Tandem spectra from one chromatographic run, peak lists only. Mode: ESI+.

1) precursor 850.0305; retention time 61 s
mz_values = [807.9973, 808.9958, 809.9949, 809.1096, 516.7620, 547.0463, 658.8510, 673.8069, 850.0238, 520.8512, 528.8491, 582.8015, 575.6927, 807.6779, 510.8293, 808.2437, 759.0948, 810.9904, 813.0378, 498.6798, 798.6809, 505.9824, 756.7989, 719.0091, 804.1803, 813.7247, 809.8231, 799.5811, 808.3115, 806.7844, 809.7155, 832.2933, 805.1401, 807.5026, 756.0654, 800.1159];
intensity_values = [999, 357, 229, 144, 141, 134, 131, 131, 118, 111, 111, 111, 102, 102, 98, 98, 95, 95, 95, 88, 88, 85, 82, 75, 69, 65, 62, 59, 59, 56, 49, 49, 46, 46, 43, 43];

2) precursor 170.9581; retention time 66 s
mz_values = [116.9316, 84.9623, 97.9586, 118.9261, 125.0635, 152.9537, 157.0123, 134.9436, 164.1854];
intensity_values = [999, 599, 536, 484, 473, 452, 452, 442, 431];

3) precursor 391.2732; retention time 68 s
mz_values = [149.0238, 150.0262, 319.2310, 372.8706, 225.0420, 235.1313, 338.8918, 257.2393, 193.0310, 389.2582, 117.0538, 318.1615, 295.1852, 338.8479, 189.0010, 292.6874, 344.8536, 292.3265, 207.1396, 149.1037, 292.8679];
intensity_values = [999, 322, 280, 280, 274, 274, 274, 253, 233, 233, 226, 212, 198, 198, 185, 178, 164, 103, 75, 55, 55];

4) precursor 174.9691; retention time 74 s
mz_values = [138.9524, 174.9711, 156.9612, 122.9489, 120.9432, 94.9251, 158.9672, 90.9743, 111.0642, 97.9645, 150.9516, 116.9354, 157.9640, 92.9018, 106.9889, 116.9806, 140.9619, 158.9863];
intensity_values = [999, 978, 846, 541, 486, 389, 333, 326, 319, 305, 270, 250, 236, 229, 215, 208, 187, 173];

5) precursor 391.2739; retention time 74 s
mz_values = [149.0245, 273.8995, 150.0254, 309.2568, 306.0415, 346.9081, 389.2385, 236.8803, 234.8170, 370.8747, 320.9010, 281.1109, 266.9248, 342.2454, 277.9031, 164.1472];
intensity_values = [999, 356, 331, 305, 286, 286, 267, 261, 242, 242, 235, 185, 178, 172, 165, 64];

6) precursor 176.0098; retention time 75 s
mz_values = [156.9650, 133.9771, 138.9346, 116.9787, 140.1038, 140.9615, 97.9566, 122.9515, 138.9591, 106.9890, 121.9491, 120.9532, 124.9744, 136.9779, 133.0074, 130.0105, 134.9403, 133.9341, 98.0591, 138.9886];
intensity_values = [999, 774, 720, 693, 621, 567, 486, 432, 423, 414, 414, 387, 369, 369, 360, 351, 288, 252, 234, 63];

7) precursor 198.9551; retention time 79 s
mz_values = [156.9600, 138.9532, 156.9774, 57.0083, 174.9751, 122.9502, 121.9622, 147.9321, 158.9586, 140.9527, 134.9472, 157.9590, 152.9537, 192.9978, 106.9950, 148.9700, 139.9547, 148.9482, 138.9980, 176.9623, 175.9681, 116.9289];
intensity_values = [999, 826, 373, 366, 326, 320, 306, 306, 306, 280, 273, 266, 246, 246, 240, 226, 213, 173, 133, 107, 93, 60];

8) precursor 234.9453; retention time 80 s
mz_values = [234.9471, 104.9645, 114.9252, 85.0724, 121.0780, 174.9821, 123.0836, 158.9913, 102.9756, 149.0040, 208.9252, 139.9735, 145.9922, 167.9120, 216.9380];
intensity_values = [999, 596, 449, 412, 339, 339, 330, 330, 312, 312, 275, 257, 257, 257, 238];

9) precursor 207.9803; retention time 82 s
mz_values = [120.9546, 174.9452, 174.9952, 146.9629, 156.9724, 194.9076, 154.9936, 144.0602, 138.9651];
intensity_values = [999, 470, 460, 450, 441, 441, 431, 401, 333];

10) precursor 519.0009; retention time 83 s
mz_values = [507.9988, 498.4929, 406.4833, 442.4844, 395.4878, 498.9951, 474.7673, 434.8221, 386.9694, 499.2041, 215.1420, 307.8511, 424.4670, 451.4893, 487.8846, 349.1915, 507.5189, 425.8131, 426.4869, 298.8692, 507.4875, 508.5103, 418.8351, 455.1802, 135.0558, 493.2540, 367.4289, 451.0916, 364.9570, 371.3423, 373.1394, 480.4736, 458.7670, 506.5374, 451.3073, 471.0493];
intensity_values = [999, 624, 414, 388, 361, 315, 296, 289, 283, 283, 263, 263, 263, 263, 250, 237, 237, 230, 230, 223, 223, 217, 197, 191, 171, 171, 138, 138, 125, 125, 125, 118, 99, 92, 39, 39];

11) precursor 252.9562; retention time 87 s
mz_values = [234.9462, 216.9392, 198.9247, 178.8816, 168.9709, 106.9600, 174.9846, 165.9061, 199.9300, 154.9812, 184.9647, 200.9276, 236.9352, 138.9627, 201.9304, 238.8600, 238.9400, 205.9038];
intensity_values = [999, 564, 519, 242, 228, 223, 223, 213, 203, 188, 188, 188, 183, 139, 134, 119, 104, 64];

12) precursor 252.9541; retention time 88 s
mz_values = [198.9307, 234.9511, 236.9465, 218.9351, 119.0497, 146.9556, 140.9146, 174.9846, 180.9266, 200.9319, 155.9143, 189.0830, 144.0960, 212.9606, 208.9280, 50.9893, 217.9209, 156.8477, 251.1118, 116.9310, 218.8889, 216.9346, 169.8985, 234.8260, 235.2868, 199.0923];
intensity_values = [999, 967, 547, 484, 444, 373, 341, 341, 325, 325, 317, 309, 301, 301, 293, 285, 278, 270, 254, 230, 222, 206, 190, 174, 151, 79];

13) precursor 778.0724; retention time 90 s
mz_values = [693.9841, 203.1882, 589.8716, 698.3452, 679.9378, 735.9459, 610.8314, 631.9268, 736.0701, 589.6976, 736.0323, 611.7171, 735.9081, 733.9602, 695.9855, 611.3332, 698.7660, 611.4760];
intensity_values = [999, 317, 263, 227, 215, 185, 180, 180, 180, 155, 155, 120, 120, 108, 102, 96, 90, 48];

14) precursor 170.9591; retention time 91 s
mz_values = [116.9287, 134.9389, 97.9546, 152.9487];
intensity_values = [999, 396, 380, 223];

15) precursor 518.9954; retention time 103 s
mz_values = [395.4861, 380.8803, 405.3325, 343.8119, 368.9796, 333.0000, 318.8398, 377.4658, 222.9982, 326.8505, 433.9469, 470.8463, 305.8464, 404.8638, 390.8146, 395.8713, 455.8345, 247.0846, 331.3893, 396.2238, 396.8342, 400.1757];
intensity_values = [999, 476, 476, 466, 466, 457, 447, 419, 371, 371, 361, 352, 333, 304, 276, 266, 266, 190, 124, 124, 105, 48];

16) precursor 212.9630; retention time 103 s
mz_values = [136.9196, 136.9499, 172.9658, 124.9699, 139.9994, 125.9881, 128.0165, 140.9595, 138.9604, 174.9715, 109.9406, 152.9536, 194.9540, 107.0856, 145.9488, 142.9800, 168.9779, 100.9638, 176.9119, 115.0361, 185.9867, 154.9286, 159.0615, 176.1080, 160.2007, 131.9284, 164.9769, 158.9862, 198.9576];
intensity_values = [999, 616, 571, 562, 535, 455, 455, 446, 437, 410, 401, 401, 392, 375, 375, 357, 348, 339, 339, 330, 321, 312, 303, 285, 268, 250, 250, 232, 205];

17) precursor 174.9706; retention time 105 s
mz_values = [133.9763, 122.9470, 88.9882, 158.9737, 157.9537, 98.9817, 139.9497, 106.9621, 116.9785, 156.9640, 124.9811, 138.9516, 174.9733, 156.9720, 116.9311, 120.9489, 92.9076, 105.9477, 106.9868, 152.9512, 140.9643, 154.0140, 133.9272, 134.9403, 146.0523, 165.1713, 124.9188, 153.8658];
intensity_values = [999, 969, 656, 656, 605, 585, 535, 494, 484, 484, 454, 444, 414, 404, 394, 394, 383, 383, 363, 353, 343, 333, 293, 282, 192, 182, 131, 50];

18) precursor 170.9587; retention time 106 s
mz_values = [116.9327, 109.0430, 131.9307, 134.9479, 133.0786, 132.0016, 118.9261, 152.9589, 167.9068, 167.9249, 170.9614, 125.9822];
intensity_values = [999, 531, 531, 510, 468, 446, 436, 436, 361, 244, 244, 191];

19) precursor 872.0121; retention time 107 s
mz_values = [829.9927, 137.1340, 872.0178, 142.0605, 840.6456, 831.0032, 764.0655, 513.7663, 338.4009, 544.7396, 696.7049, 694.7887, 830.0607, 794.8658, 525.1114, 770.8586, 837.9240, 522.8197, 661.2695, 643.9415];
intensity_values = [999, 554, 554, 521, 445, 391, 380, 348, 337, 304, 304, 293, 271, 228, 217, 206, 152, 109, 76, 54];

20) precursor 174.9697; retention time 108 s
mz_values = [156.9593, 138.9532, 174.9715, 133.9730, 128.0166, 134.9379, 120.9395, 150.9516, 120.9538, 170.9691, 122.9505, 113.0891, 140.9595, 141.1321, 76.0004, 116.9698, 128.9506, 92.9018, 157.9636];
intensity_values = [999, 757, 606, 421, 300, 300, 285, 285, 278, 278, 271, 257, 257, 257, 250, 243, 243, 228, 185];

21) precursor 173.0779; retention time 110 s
mz_values = [138.9527, 156.9660, 88.9825, 116.9312, 120.9510, 92.9133, 132.9271, 152.9487, 136.9406, 134.9449];
intensity_values = [999, 691, 531, 478, 478, 457, 414, 372, 330, 319];

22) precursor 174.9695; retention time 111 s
mz_values = [138.9520, 156.9615, 120.9470, 104.0570, 147.0088, 150.9222, 106.0009, 134.9426, 146.9581, 169.0176, 140.9473, 139.0073, 148.9457, 159.0941, 74.0609, 161.0659, 90.9022, 158.9639, 141.0564, 139.0895, 157.9964, 90.9781];
intensity_values = [999, 411, 257, 215, 210, 210, 196, 196, 182, 182, 177, 173, 168, 168, 140, 131, 126, 117, 98, 79, 47, 42];

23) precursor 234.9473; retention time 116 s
mz_values = [216.9439, 178.9430, 115.0106, 200.9306, 139.1224, 174.9831, 199.9246, 210.9208, 164.9719, 107.9297, 121.0912, 198.9155, 219.0981, 178.9164, 234.9452, 136.9197, 180.9241, 153.9918, 150.9614, 131.0634, 138.9628, 199.8458, 189.9243];
intensity_values = [999, 417, 410, 381, 345, 331, 331, 331, 323, 316, 309, 309, 273, 266, 266, 230, 223, 208, 194, 180, 180, 122, 79];

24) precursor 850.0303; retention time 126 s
mz_values = [808.0078, 809.0074, 723.2529, 647.3706, 756.8152, 563.9714, 749.6810, 674.7112, 810.6049, 810.0036, 806.7560, 773.9067, 674.6751, 755.0750, 802.7753, 810.0723, 717.1156, 834.5916, 724.7095, 811.0129, 809.3643];
intensity_values = [999, 280, 152, 137, 112, 109, 109, 103, 103, 100, 86, 83, 69, 69, 63, 63, 60, 57, 46, 46, 40];

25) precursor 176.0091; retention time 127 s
mz_values = [138.9543, 156.9629, 97.9586, 133.9847, 116.9289, 140.9606, 158.9711, 132.0564, 115.9688, 153.9127, 106.9930, 112.0142, 120.9532, 122.9487, 131.0224];
intensity_values = [999, 523, 468, 461, 383, 375, 367, 359, 343, 320, 297, 297, 297, 289, 258];

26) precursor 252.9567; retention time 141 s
mz_values = [234.9529, 216.9404, 176.8987, 198.9255, 191.0588, 149.9068, 184.9819, 201.9248, 138.9685, 209.9535, 182.8998, 194.9409, 196.9469, 207.9797, 180.9160, 194.9076, 140.9193, 195.9041, 218.9390, 228.9011, 164.9053, 217.9388, 236.9598, 248.9277, 158.0365, 152.1669];
intensity_values = [999, 913, 644, 612, 591, 580, 559, 537, 505, 505, 473, 473, 419, 408, 398, 387, 376, 376, 365, 354, 333, 333, 322, 193, 86, 64];

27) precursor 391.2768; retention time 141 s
mz_values = [149.0228, 150.0262, 294.3548, 242.9070, 348.1324, 357.2227, 352.9134, 304.8969, 389.2503, 164.9156, 324.8853, 190.0752, 284.8810, 225.0390, 264.1161, 272.8858, 336.8613, 279.2119, 298.8246, 123.0461, 197.1258, 232.9298, 237.1008, 327.8914, 286.9407, 135.0490, 263.1240, 354.8829, 316.8598, 387.2462, 318.8364, 364.0300, 149.1499, 294.8502, 300.2852, 357.9115];
intensity_values = [999, 919, 436, 349, 342, 335, 329, 315, 309, 295, 295, 288, 282, 268, 261, 248, 248, 241, 241, 228, 228, 228, 228, 228, 221, 215, 201, 201, 168, 168, 161, 127, 107, 94, 94, 87];

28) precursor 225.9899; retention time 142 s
mz_values = [138.9619, 117.0559, 156.9749, 101.9522, 122.9677, 196.9246, 120.9529, 121.9535, 174.9917, 98.9659, 57.0700, 106.9539, 128.9438, 184.9621, 118.9304, 117.9686, 175.9840, 155.9168, 148.1210, 116.9268, 116.9526, 140.9643];
intensity_values = [999, 538, 490, 451, 432, 413, 403, 403, 394, 375, 365, 355, 336, 336, 317, 307, 298, 288, 269, 259, 192, 96];

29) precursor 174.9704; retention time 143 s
mz_values = [138.9516, 174.9738, 120.9531, 158.9617, 133.9779, 131.9102, 136.9500, 156.9671, 172.9659, 116.9763, 166.9616, 92.9690, 122.9490, 134.9380, 100.9598, 116.9504, 95.9303, 106.9868, 140.9619, 157.9565, 158.0841, 97.9685, 139.0003, 121.8919];
intensity_values = [999, 435, 388, 326, 305, 285, 285, 254, 254, 243, 243, 223, 217, 217, 207, 207, 202, 202, 171, 155, 145, 114, 57, 31];

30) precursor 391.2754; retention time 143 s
mz_values = [149.0233, 317.3809, 275.8464, 150.0224, 252.8591, 300.9202, 177.1636, 179.0362, 308.3788, 152.9561, 101.9522, 168.0384, 356.8805, 300.8304, 343.2292, 355.8885, 354.8792, 78.0406, 175.0137, 328.9013, 347.8540, 330.8245];
intensity_values = [999, 353, 320, 315, 278, 246, 214, 214, 208, 203, 192, 192, 187, 166, 166, 160, 155, 139, 139, 134, 134, 112];

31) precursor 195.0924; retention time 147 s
mz_values = [156.9593, 138.9495, 118.9174, 136.9779, 142.9682, 176.9808, 169.0746, 109.0658, 121.0627, 136.9197, 141.0494];
intensity_values = [999, 861, 542, 542, 521, 521, 383, 361, 351, 298, 128];

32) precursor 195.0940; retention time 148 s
mz_values = [138.9533, 125.0078, 136.9477, 156.9639, 148.0096, 174.9718, 158.9185, 124.0771, 134.9403, 136.9244, 116.9311, 122.9358, 172.9999];
intensity_values = [999, 495, 485, 466, 419, 409, 400, 390, 323, 295, 266, 219, 209];

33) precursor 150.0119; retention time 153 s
mz_values = [134.1000, 117.9340, 135.0998, 116.9332, 110.0074, 134.9447, 135.9432, 119.9724];
intensity_values = [999, 910, 843, 821, 755, 755, 599, 289];

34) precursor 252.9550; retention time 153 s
mz_values = [198.9310, 216.9346, 234.9536, 180.9160, 175.0294, 192.9425, 158.9285, 182.9348, 175.0742, 199.9364, 235.9471, 123.0814, 156.9715, 196.9246, 208.9770, 113.9373, 200.9333, 237.8247, 214.9579, 198.9548, 205.0109];
intensity_values = [999, 539, 372, 338, 294, 255, 245, 225, 220, 196, 191, 186, 181, 181, 171, 162, 142, 118, 108, 59, 39];

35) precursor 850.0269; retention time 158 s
mz_values = [808.0002, 809.0048, 626.7091, 741.1819, 336.1019, 809.9937, 799.9976, 808.2492, 620.4119, 805.4732, 810.0723, 806.9087, 805.6823, 755.0531, 808.5491, 808.2944, 814.2868, 808.6906, 809.6191];
intensity_values = [999, 288, 138, 121, 116, 113, 102, 99, 96, 82, 68, 65, 62, 56, 45, 37, 37, 34, 31];

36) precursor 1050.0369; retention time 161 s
mz_values = [129.0511, 943.9883, 680.7429, 847.0582, 135.0583, 49.0441, 891.6377, 713.7778, 922.0092, 1005.9493, 1006.9855, 936.1421, 1015.4667, 804.6716, 849.4465, 923.0464, 873.0205, 129.1315, 1027.9810, 965.8240, 867.7299, 1008.0090, 804.7224, 949.4955, 944.0878];
intensity_values = [999, 356, 293, 275, 269, 262, 212, 200, 187, 187, 187, 181, 175, 169, 156, 150, 144, 131, 131, 125, 112, 112, 106, 87, 75];

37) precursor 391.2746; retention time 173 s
mz_values = [149.0213, 326.2963, 323.1723, 220.8957, 276.8983, 359.8605, 151.0248, 188.0279, 256.8784, 266.9277, 305.1921, 72.9805, 312.9319, 276.9248, 336.8719, 150.0236, 222.9238];
intensity_values = [999, 329, 270, 259, 241, 235, 229, 223, 212, 212, 200, 194, 176, 141, 112, 65, 41];

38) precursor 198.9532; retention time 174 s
mz_values = [156.9622, 174.9736, 122.9466, 158.9701, 101.9541, 171.0965, 134.9655, 152.9559, 108.0806, 120.9509, 96.9329, 106.9908, 160.9723, 104.0203, 150.9539, 175.9759, 138.9611, 116.9761, 139.9607, 162.0170, 141.9513, 146.9628, 140.9572, 141.0492];
intensity_values = [999, 388, 247, 235, 212, 180, 172, 172, 161, 161, 157, 157, 157, 149, 149, 145, 129, 121, 121, 118, 110, 106, 98, 71];

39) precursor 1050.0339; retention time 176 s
mz_values = [129.0538, 943.9888, 126.0290, 1005.6650, 1005.9510, 779.1476, 130.0558, 972.5523, 916.5926, 959.5364, 453.8012, 968.6520, 923.0516, 283.0562, 1048.0254, 135.0535, 940.5432, 131.0588, 1030.8600, 786.8167, 944.0563];
intensity_values = [999, 306, 226, 206, 191, 186, 176, 176, 171, 166, 141, 135, 125, 110, 105, 95, 95, 65, 60, 50, 45];

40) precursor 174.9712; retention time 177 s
mz_values = [138.9510, 174.9712, 156.9626, 140.9556, 122.9499, 120.9581, 145.0580, 115.9666, 145.1899, 157.9640, 136.9405, 124.9709, 111.0074, 158.9708, 106.9888, 120.9378, 170.9586, 92.9055, 116.9718, 139.9569, 116.9309, 133.9754];
intensity_values = [999, 818, 736, 450, 444, 350, 339, 315, 304, 304, 298, 263, 257, 245, 228, 222, 222, 216, 193, 193, 187, 181];

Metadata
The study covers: Acropora, Porites
Acquired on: maXis
Transect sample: C
Material: coral or algae tissue disc
Setting: Malden island
Extract: 70% methanol
Method: maXis qTOF positive mode
Data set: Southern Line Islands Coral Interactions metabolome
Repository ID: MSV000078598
